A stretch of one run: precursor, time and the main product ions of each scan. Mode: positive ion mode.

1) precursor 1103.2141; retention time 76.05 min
# m/z (Th)  RelativeIntensity
90.045  80
106.023  79
186.921  74
271.331  74
307.897  75
362.250  86
455.287  81
517.787  96
525.154  96
559.179  82
568.090  81
579.883  81
735.698  92
796.031  83
918.739  83
1013.248  87
1085.195  100
1086.505  86
1099.555  72

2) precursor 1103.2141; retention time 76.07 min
# m/z (Th)  RelativeIntensity
513.549  8
564.778  10
583.784  12
607.971  25
780.570  8
804.184  11
832.077  12
834.044  13
850.837  21
851.824  15
906.580  8
965.529  11
1029.363  8
1042.792  18
1044.403  23
1045.554  15
1047.198  22
1048.337  43
1071.381  8
1073.859  9
1085.376  100
1099.394  9

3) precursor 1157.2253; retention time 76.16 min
# m/z (Th)  RelativeIntensity
377.797  7
457.531  6
459.555  7
564.958  7
578.987  6
717.334  8
806.226  6
858.239  8
1018.625  8
1026.055  9
1093.728  6
1098.303  6
1102.421  45
1106.641  6
1114.745  7
1120.430  12
1121.655  7
1123.576  7
1127.711  9
1140.585  100
1141.589  13
1150.031  6

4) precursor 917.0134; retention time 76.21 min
# m/z (Th)  RelativeIntensity
356.720  10
591.892  4
592.992  16
648.990  6
650.041  4
731.408  4
755.898  4
804.162  8
829.808  8
857.381  7
858.419  4
859.087  6
870.597  5
874.455  7
875.125  5
881.238  6
882.188  10
886.056  6
887.393  15
898.282  18
899.301  96
900.297  100

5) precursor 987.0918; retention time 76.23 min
# m/z (Th)  RelativeIntensity
211.253  3
239.182  3
365.294  2
477.441  2
603.774  2
647.072  2
817.126  2
857.330  2
870.657  2
926.208  2
927.278  4
928.312  3
929.280  4
941.204  2
942.500  3
944.155  3
945.232  2
952.291  6
968.428  22
969.442  55
970.316  100
977.697  3

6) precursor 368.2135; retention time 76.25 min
# m/z (Th)  RelativeIntensity
132.163  100
283.317  2
306.331  1
308.374  3
311.327  1
323.171  1

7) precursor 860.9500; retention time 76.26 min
# m/z (Th)  RelativeIntensity
272.295  1
282.315  2
296.331  5
300.326  23
328.357  2
338.377  1
352.393  3
356.389  12
842.940  4
860.951  100

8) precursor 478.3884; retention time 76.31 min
# m/z (Th)  RelativeIntensity
206.097  6
270.270  4
333.400  4
337.336  13
359.721  5
360.858  5
377.456  5
393.376  13
394.444  5
403.470  4
418.262  28
419.166  13
420.345  14
421.413  6
432.698  4
435.436  4
436.777  4
441.733  6
443.450  7
460.488  100
461.557  43
468.837  5

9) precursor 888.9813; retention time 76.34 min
# m/z (Th)  RelativeIntensity
268.300  1
272.295  4
282.315  1
296.331  3
300.326  13
301.329  1
310.347  1
324.362  3
328.357  12
329.361  1
338.378  2
352.394  5
353.397  1
356.389  20
357.391  2
384.420  1
870.973  4
871.975  2
888.982  100

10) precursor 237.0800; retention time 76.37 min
# m/z (Th)  RelativeIntensity
116.968  37
134.978  4
152.989  2
195.036  100
237.083  12

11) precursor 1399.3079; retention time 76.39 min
# m/z (Th)  RelativeIntensity
477.739  7
600.872  7
654.876  6
738.441  8
765.126  8
790.080  11
823.079  7
1028.371  8
1147.536  9
1231.246  6
1233.762  8
1241.595  6
1312.828  14
1342.942  6
1344.012  7
1349.003  8
1353.682  7
1356.423  6
1364.968  8
1382.773  25
1383.736  100
1384.719  7

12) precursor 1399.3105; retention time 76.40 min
# m/z (Th)  RelativeIntensity
529.646  9
599.913  8
613.788  8
735.247  10
777.161  6
782.096  13
818.181  8
832.207  7
860.207  8
1036.168  6
1042.263  6
1064.910  5
1090.336  8
1134.275  6
1146.495  6
1272.609  6
1340.630  6
1364.761  6
1380.751  10
1381.907  39
1382.732  100
1390.339  11

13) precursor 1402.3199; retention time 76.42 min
# m/z (Th)  RelativeIntensity
369.402  9
463.774  12
942.066  13
1009.264  11
1078.356  13
1147.572  14
1190.810  10
1229.761  17
1249.828  9
1256.921  9
1286.235  10
1317.521  10
1342.649  20
1344.761  35
1346.784  26
1358.839  23
1362.723  13
1364.459  10
1366.680  12
1383.982  38
1384.854  100
1385.728  81

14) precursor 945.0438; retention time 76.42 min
# m/z (Th)  RelativeIntensity
97.101  2
106.959  2
119.002  1
223.066  2
233.958  2
305.035  1
324.167  2
326.337  2
335.654  2
355.914  1
356.387  5
466.698  2
492.467  2
546.454  2
927.024  3
928.014  2
945.044  100

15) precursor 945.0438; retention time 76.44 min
# m/z (Th)  RelativeIntensity
536.615  2
651.028  2
660.850  3
676.471  3
702.397  2
783.398  3
832.449  3
859.922  3
867.578  3
884.987  5
886.259  4
887.215  5
897.276  2
903.286  3
909.448  3
910.255  2
913.524  2
915.209  3
926.419  10
927.304  60
928.311  100
929.452  3

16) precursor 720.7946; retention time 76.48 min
# m/z (Th)  RelativeIntensity
184.197  11
357.258  100
380.701  3
468.667  4
510.881  3
524.871  3
533.589  4
566.949  6
577.737  4
579.127  3
579.830  5
595.658  4
632.932  3
660.012  3
660.878  6
661.829  3
662.649  3
663.641  4
685.850  6
702.881  57
703.947  47
704.610  3

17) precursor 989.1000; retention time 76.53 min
# m/z (Th)  RelativeIntensity
95.044  77
96.936  64
137.872  58
196.228  74
224.901  62
238.184  58
288.134  81
366.771  75
370.742  60
410.898  67
530.999  73
540.894  63
555.427  77
615.576  73
644.710  78
681.883  78
716.253  62
719.014  63
956.130  82
969.457  76
970.080  100

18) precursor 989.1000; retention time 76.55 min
# m/z (Th)  RelativeIntensity
450.447  4
603.859  3
691.398  3
797.621  3
884.300  3
892.384  6
903.493  3
904.187  4
907.881  3
929.343  7
930.308  5
931.302  5
933.516  4
944.148  4
953.235  4
954.309  7
957.276  4
960.176  5
970.410  29
971.498  58
972.356  100
973.194  4

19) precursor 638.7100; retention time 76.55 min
# m/z (Th)  RelativeIntensity
296.331  3
297.335  4
310.348  1
311.351  2
324.362  34
325.366  42
326.369  7
328.357  4
329.361  5
338.378  1
339.382  2
352.394  29
353.397  44
354.400  8
356.388  3
357.392  5
358.394  1
380.425  2
381.429  4
619.695  41
620.698  20
638.709  100

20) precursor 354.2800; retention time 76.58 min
# m/z (Th)  RelativeIntensity
103.131  100
118.141  31
151.200  2
175.130  78
175.918  2
192.010  2
267.185  1
310.309  2
312.378  2
337.367  52

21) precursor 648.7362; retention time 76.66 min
# m/z (Th)  RelativeIntensity
630.973  100

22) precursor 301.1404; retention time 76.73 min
# m/z (Th)  RelativeIntensity
109.146  3
138.988  4
156.128  4
177.185  5
188.217  4
193.191  6
204.237  3
212.194  3
216.143  7
225.178  4
243.296  19
245.177  12
257.264  3
259.324  7
266.278  2
269.212  5
270.138  2
283.321  100
284.355  22

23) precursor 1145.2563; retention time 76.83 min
# m/z (Th)  RelativeIntensity
511.492  9
590.984  8
607.938  15
611.861  14
618.093  11
738.798  8
810.956  8
823.030  11
863.903  8
892.824  11
959.502  17
1000.100  12
1018.216  11
1033.335  11
1085.148  9
1088.586  8
1090.389  26
1092.808  10
1095.404  9
1111.826  9
1127.605  100
1128.644  17

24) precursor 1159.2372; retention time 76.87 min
# m/z (Th)  RelativeIntensity
524.895  8
542.865  3
552.105  4
552.802  76
556.578  5
580.880  18
608.887  100
614.814  12
636.928  8
874.510  3
1062.332  3
1095.703  4
1100.813  8
1101.438  6
1104.573  9
1107.690  6
1115.188  3
1118.622  3
1125.129  5
1128.211  3
1133.536  4
1142.505  10

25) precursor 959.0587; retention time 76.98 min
# m/z (Th)  RelativeIntensity
328.395  3
365.047  4
489.760  3
602.053  3
647.061  11
648.055  7
674.959  3
690.880  3
770.721  3
826.733  3
845.078  4
874.049  5
882.307  3
899.051  3
901.144  9
915.192  5
929.342  6
930.205  4
939.253  3
940.351  7
941.303  63
942.318  100

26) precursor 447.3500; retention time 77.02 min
# m/z (Th)  RelativeIntensity
85.091  13
99.128  14
141.117  62
149.046  5
235.207  8
275.317  3
289.136  100
289.812  4
307.245  29
362.448  4
387.130  11
388.296  6
389.427  11
403.383  4
405.229  5
406.149  3
411.501  5
412.388  4
429.432  44
430.356  11
431.189  37
439.232  4

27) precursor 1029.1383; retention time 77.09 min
# m/z (Th)  RelativeIntensity
450.487  4
505.664  5
535.040  7
660.598  4
663.420  4
768.337  7
795.867  6
806.686  8
899.844  5
908.485  4
920.379  4
927.369  4
968.751  7
969.848  10
971.092  9
984.214  4
994.328  6
997.438  5
999.258  9
1011.261  100
1012.289  84
1012.976  4

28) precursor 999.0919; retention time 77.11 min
# m/z (Th)  RelativeIntensity
570.724  5
616.652  8
687.012  11
817.190  6
866.784  5
869.156  6
896.021  5
914.018  6
925.598  7
935.067  4
939.205  7
939.963  4
940.792  7
942.245  5
943.352  11
957.822  8
963.370  13
964.444  10
965.336  5
969.204  6
981.281  100
982.365  36

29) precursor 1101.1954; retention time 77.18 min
# m/z (Th)  RelativeIntensity
547.245  1
762.669  1
985.095  1
1026.956  1
1041.072  3
1041.975  2
1043.193  1
1048.362  2
1057.848  1
1066.483  5
1082.326  1
1083.515  20
1084.566  100

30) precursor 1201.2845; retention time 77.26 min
# m/z (Th)  RelativeIntensity
638.809  26
639.848  100
669.044  24
687.955  16
807.365  18
860.334  15
897.406  22
960.356  15
981.641  18
983.177  18
998.397  16
1028.655  18
1131.302  16
1145.495  85
1157.484  20
1165.469  18
1171.694  26
1172.528  20
1182.584  46
1183.718  82
1184.417  53
1185.968  17

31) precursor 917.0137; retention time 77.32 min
# m/z (Th)  RelativeIntensity
97.101  1
282.316  7
296.331  15
300.326  50
324.362  1
328.357  5
338.378  18
352.394  29
356.389  100
899.002  14
917.014  63

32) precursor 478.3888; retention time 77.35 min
# m/z (Th)  RelativeIntensity
249.729  6
352.393  5
360.181  7
361.037  11
364.446  7
376.431  6
391.450  9
393.475  16
406.406  5
415.473  7
418.413  15
419.363  18
420.433  29
421.469  12
432.704  8
435.516  9
442.497  15
443.473  12
459.743  22
460.511  100
461.503  55
470.108  9

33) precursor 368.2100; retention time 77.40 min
# m/z (Th)  RelativeIntensity
86.104  2
132.127  100
194.230  2
227.270  2
233.033  1
235.276  1
252.259  1
262.160  2
266.705  2
269.315  1
279.104  1
281.180  1
294.319  2
309.345  1
310.246  4
311.371  1
324.393  2
350.404  30
351.359  11
352.016  1

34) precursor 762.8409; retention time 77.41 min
# m/z (Th)  RelativeIntensity
100.112  4
125.000  2
184.073  100
185.077  18
186.078  7
338.376  2
356.388  70
744.832  2
762.844  58

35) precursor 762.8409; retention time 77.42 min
# m/z (Th)  RelativeIntensity
184.157  54
185.204  15
281.178  6
285.351  6
342.287  8
357.154  100
366.941  6
505.335  11
506.518  14
507.361  14
577.786  52
608.833  5
621.833  7
663.776  18
677.694  9
699.145  8
703.787  11
704.833  16
727.002  10
728.060  10
744.905  83
745.870  73

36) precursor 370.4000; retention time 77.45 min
# m/z (Th)  RelativeIntensity
195.206  18
234.225  10
237.284  6
251.139  8
252.227  11
262.326  9
269.101  6
282.225  6
285.230  17
286.314  7
292.324  6
295.311  8
309.689  10
310.388  18
311.291  25
312.298  28
327.260  11
329.230  53
335.097  7
353.423  100
354.288  7
362.419  12

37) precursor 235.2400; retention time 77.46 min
# m/z (Th)  RelativeIntensity
99.118  1
101.134  1
113.129  3
123.131  4
128.940  2
132.109  50
133.079  4
133.876  2
137.170  3
138.178  100
157.136  4
161.096  4
172.169  1
176.201  7
178.227  95
179.073  12
188.124  2
193.154  71
194.025  2
199.239  1
220.112  1

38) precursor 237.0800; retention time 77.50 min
# m/z (Th)  RelativeIntensity
116.968  37
134.978  4
152.989  1
195.036  100
237.083  12

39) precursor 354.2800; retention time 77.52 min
# m/z (Th)  RelativeIntensity
119.124  2
175.163  100
175.849  6
296.359  2
297.312  1
335.238  4

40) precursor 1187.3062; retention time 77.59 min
# m/z (Th)  RelativeIntensity
609.113  8
628.101  11
661.039  15
665.037  14
831.549  13
881.127  10
905.959  10
911.307  8
921.477  9
973.985  16
1045.314  17
1126.142  12
1127.304  11
1128.386  20
1129.460  29
1131.511  40
1132.468  31
1144.932  8
1146.343  10
1159.323  8
1169.351  100
1170.242  29

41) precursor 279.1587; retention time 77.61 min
# m/z (Th)  RelativeIntensity
149.149  17
205.124  100

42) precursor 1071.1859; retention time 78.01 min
# m/z (Th)  RelativeIntensity
91.971  3
106.928  3
123.115  4
162.822  3
184.072  10
219.866  3
281.901  3
423.938  4
435.654  3
460.442  3
461.863  3
497.438  3
518.478  3
579.692  3
621.481  3
839.162  3
846.596  4
865.993  4
976.031  4
1043.578  3
1071.179  100

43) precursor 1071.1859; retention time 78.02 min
# m/z (Th)  RelativeIntensity
490.514  7
594.682  8
595.574  5
724.736  5
732.806  17
867.236  12
891.943  5
928.912  5
967.718  6
986.928  6
1011.333  12
1013.090  7
1024.604  8
1025.396  5
1026.502  9
1028.469  6
1037.569  6
1041.583  5
1049.718  10
1053.228  76
1054.406  100
1055.612  5

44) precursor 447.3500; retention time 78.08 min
# m/z (Th)  RelativeIntensity
141.161  65
235.257  6
288.097  7
289.232  100
290.080  1
307.335  37
343.223  2
362.235  6
363.242  4
386.470  1
387.438  7
389.282  7
390.374  5
403.316  3
404.280  1
405.414  2
406.323  2
418.150  1
428.859  4
431.245  46
438.292  2
438.926  2

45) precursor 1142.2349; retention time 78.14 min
# m/z (Th)  RelativeIntensity
681.060  10
730.798  9
837.858  10
856.927  9
891.909  26
967.891  10
972.000  9
998.071  9
1046.183  12
1050.374  8
1058.177  14
1067.535  13
1083.283  23
1084.219  9
1085.164  8
1097.457  8
1099.950  8
1101.452  21
1108.824  12
1111.561  11
1125.493  100
1126.496  70

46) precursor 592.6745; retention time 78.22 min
# m/z (Th)  RelativeIntensity
591.663  72
591.818  1
592.038  1
592.125  1
592.213  1
592.299  1
592.341  1
592.384  1
592.430  1
592.472  1
592.514  1
592.674  100
592.865  1
592.908  1
592.951  1
592.996  1

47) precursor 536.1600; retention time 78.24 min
# m/z (Th)  RelativeIntensity
149.045  52
167.055  20
221.084  8
223.063  9
239.095  6
261.906  6
281.051  52
299.062  100
302.908  9
320.919  22
322.915  12
341.018  6
344.976  29
358.844  20
359.028  14
392.850  11
415.036  33
417.857  74
433.852  5
434.858  6
451.863  8
476.870  41

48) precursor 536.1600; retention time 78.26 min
# m/z (Th)  RelativeIntensity
281.154  18
418.009  1
476.174  3
477.102  3
478.526  2
501.665  1
503.270  33
517.830  8
519.258  100
520.427  1
527.358  2
528.164  1

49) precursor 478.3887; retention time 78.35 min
# m/z (Th)  RelativeIntensity
251.224  11
334.717  16
361.112  9
375.425  12
376.398  11
379.431  10
380.413  17
388.455  8
389.769  13
393.382  26
394.286  20
404.330  17
418.496  48
419.735  49
420.684  27
432.677  35
433.505  31
434.766  11
436.665  17
437.394  17
442.378  9
461.542  100

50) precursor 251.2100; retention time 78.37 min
# m/z (Th)  RelativeIntensity
117.085  5
124.129  12
126.091  1
133.156  4
138.164  5
139.146  14
140.160  3
149.163  2
154.182  100
167.007  3
179.202  26
180.148  8
191.181  14
192.012  3
193.205  7
194.197  24
195.149  4
205.259  4
209.234  3
210.244  1
233.256  38
234.223  15

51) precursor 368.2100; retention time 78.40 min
# m/z (Th)  RelativeIntensity
132.136  100
165.095  1
201.034  3
267.226  1
306.312  1
308.321  9
309.296  4
310.280  6
311.383  1
327.322  2
330.786  1
333.403  3
349.655  3
351.410  8

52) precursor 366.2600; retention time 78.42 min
# m/z (Th)  RelativeIntensity
123.128  2
149.132  2
156.194  2
179.171  2
185.197  2
211.217  2
213.189  3
226.281  3
264.262  5
278.202  9
281.196  3
290.268  2
292.312  2
293.325  2
303.356  3
306.266  21
309.383  5
321.338  8
322.372  3
324.384  8
348.342  100

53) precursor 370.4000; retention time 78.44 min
# m/z (Th)  RelativeIntensity
135.944  9
195.231  29
203.220  8
227.232  18
230.293  9
254.916  24
258.227  15
268.291  11
285.166  20
286.205  21
292.358  18
295.217  26
299.346  12
307.382  11
311.367  47
312.302  49
325.676  20
326.792  27
329.227  100
330.033  9
361.323  10
362.442  10

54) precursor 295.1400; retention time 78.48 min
# m/z (Th)  RelativeIntensity
127.068  4
138.118  5
197.165  9
207.122  4
231.287  2
239.196  8
247.248  2
253.262  10
260.286  2
262.298  3
277.344  100
279.927  3

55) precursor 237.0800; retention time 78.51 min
# m/z (Th)  RelativeIntensity
116.968  38
134.978  4
152.989  2
195.036  100
237.083  12

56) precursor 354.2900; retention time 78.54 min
# m/z (Th)  RelativeIntensity
142.085  1
175.176  100
175.912  4
267.219  1
269.308  3
296.338  3
308.350  1
309.379  1
336.318  21
337.384  65

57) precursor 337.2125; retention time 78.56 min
# m/z (Th)  RelativeIntensity
136.115  2
165.217  3
179.177  13
182.209  3
199.001  3
234.140  3
245.825  3
253.304  3
255.139  4
264.323  3
267.308  2
277.327  13
279.219  9
287.745  2
291.361  15
293.287  2
319.357  100
320.316  14

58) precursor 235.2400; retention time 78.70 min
# m/z (Th)  RelativeIntensity
122.086  2
133.102  2
135.171  5
136.139  25
137.111  9
138.118  77
151.181  3
152.146  7
153.159  31
157.109  2
174.190  15
175.153  30
176.122  8
178.224  100
179.061  9
189.190  9
193.127  80
199.185  2
207.261  7
207.965  2
217.213  71
218.215  22

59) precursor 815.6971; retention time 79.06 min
# m/z (Th)  RelativeIntensity
184.149  100
185.091  7
441.355  3
525.796  2
547.718  4
551.693  2
559.804  4
630.875  13
661.872  3
727.827  2
732.753  2
744.223  3
755.938  9
756.726  2
757.876  6
759.075  3
761.665  3
773.180  5
774.061  3
797.922  59
799.177  6
806.731  3

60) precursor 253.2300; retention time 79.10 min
# m/z (Th)  RelativeIntensity
112.109  3
135.133  6
137.160  5
151.066  10
158.041  4
179.032  16
195.241  83
211.194  100
212.010  4
220.207  5
233.843  11
237.264  15

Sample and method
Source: Homo sapiens
Acquired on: LTQ Orbitrap Velos
Sample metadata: treatment: icMERS-CoV infection; material: primary human airway epithelial cells; method: lipidomics LC-MS/MS positive mode, HSS T3 column, LTQ Orbitrap Velos; time: 24 h
Dataset: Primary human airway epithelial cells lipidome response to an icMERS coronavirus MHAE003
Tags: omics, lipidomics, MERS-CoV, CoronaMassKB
